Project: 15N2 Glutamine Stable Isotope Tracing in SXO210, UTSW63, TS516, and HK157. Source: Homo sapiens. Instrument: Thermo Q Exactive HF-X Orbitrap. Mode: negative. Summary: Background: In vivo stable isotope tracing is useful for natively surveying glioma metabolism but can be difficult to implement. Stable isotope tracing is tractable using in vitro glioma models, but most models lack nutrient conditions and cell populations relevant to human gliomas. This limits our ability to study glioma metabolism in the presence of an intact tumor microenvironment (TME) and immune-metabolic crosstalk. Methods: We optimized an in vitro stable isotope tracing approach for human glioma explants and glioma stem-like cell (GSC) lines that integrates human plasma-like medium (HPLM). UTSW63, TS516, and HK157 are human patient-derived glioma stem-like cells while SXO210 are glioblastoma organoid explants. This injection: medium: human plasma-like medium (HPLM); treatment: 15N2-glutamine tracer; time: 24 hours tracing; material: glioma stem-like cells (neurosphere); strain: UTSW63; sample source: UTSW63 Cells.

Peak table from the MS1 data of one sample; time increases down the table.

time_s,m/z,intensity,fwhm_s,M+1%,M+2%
931,111.020,1.9e5,10,-,-
931,164.061,1.9e5,12,-,-
931,136.051,1.8e5,8,-,-
931,75.009,1.6e5,10,-,-
931,108.020,1.5e5,9,-,-
931,386.977,1.5e5,14,-,-
931,114.019,1.4e5,10,-,-
931,87.009,1.4e5,10,-,-
931,148.051,1.3e5,9,-,-
931,137.035,1.2e5,9,-,-
931,110.036,1.1e5,9,-,-
931,123.020,1.1e5,8,-,-
931,124.051,1.1e5,9,-,-
931,384.948,7.9e4,8,-,-
931,140.046,7.6e4,8,-,-
931,166.040,7.5e4,9,-,-
931,85.029,7.2e4,10,-,-
931,115.051,7.2e4,8,-,-
931,138.067,7.0e4,10,-,-
931,145.052,7.0e4,6,-,-
931,127.051,6.8e4,8,-,-
931,126.019,6.2e4,9,-,-
931,152.046,6.2e4,8,-,-
931,175.062,6.1e4,8,-,-
931,110.025,5.6e4,10,-,-
931,131.036,5.0e4,7,-,-
931,197.059,4.9e4,9,-,-
931,135.031,4.2e4,7,-,-
931,141.019,4.0e4,12,-,-
931,112.004,3.8e4,10,-,-
931,157.062,3.6e4,8,-,-
931,135.045,3.4e4,14,-,-
931,119.025,3.3e4,7,-,-
931,112.051,3.1e4,9,-,-
931,116.080,2.9e4,15,-,-
932,91.030,3.6e5,9,-,-
932,96.009,2.6e5,9,-,-
932,107.025,2.2e5,9,-,-
932,134.036,1.9e5,9,-,-
932,122.036,1.8e5,8,-,-
932,132.056,1.5e5,9,-,-
932,97.041,1.5e5,9,-,-
932,123.056,1.2e5,9,-,-
932,105.046,1.1e5,9,-,-
932,102.019,9.9e4,10,-,-
932,107.036,9.2e4,6,-,-
932,121.040,9.1e4,8,-,-
932,129.092,9.0e4,9,-,-
932,150.067,8.0e4,8,-,-
932,100.040,7.8e4,7,-,-
932,72.009,7.7e4,8,-,-
932,178.062,7.1e4,8,-,-
932,111.009,6.3e4,10,-,-
932,384.928,6.0e4,5,-,-
932,149.047,6.0e4,6,-,-
932,144.975,5.9e4,10,-,-
932,127.015,5.8e4,8,-,-
932,81.046,5.0e4,7,-,-
932,299.002,5.0e4,6,-,-
932,120.020,4.8e4,6,-,-
932,300.891,4.3e4,16,-,-
932,178.030,4.1e4,10,-,-
932,116.025,3.9e4,9,-,-
932,115.015,3.9e4,8,-,-
932,141.030,3.7e4,10,-,-
932,104.025,3.2e4,5,-,-
932,108.056,3.1e4,7,-,-
933,135.945,5.6e5,10,-,-
933,224.805,8.2e4,15,-,-
933,118.041,7.9e4,7,-,-
933,99.009,7.0e4,10,-,-
933,212.075,6.0e4,10,-,-
933,131.089,5.9e4,12,-,-
933,284.267,5.8e4,9,-,-
933,169.061,4.3e4,7,-,-
933,90.042,4.2e4,14,-,-
933,150.989,4.0e4,12,-,-
933,114.936,3.3e4,16,-,-
933,90.010,3.3e4,8,-,-
933,184.984,3.3e4,20,-,-
933,94.030,2.7e4,7,-,-
934,184.961,9.5e4,9,-,-
934,129.019,5.7e4,10,-,-
934,171.102,4.6e4,12,-,-
934,112.985,4.3e4,14,-,-
934,130.087,3.3e4,13,-,-
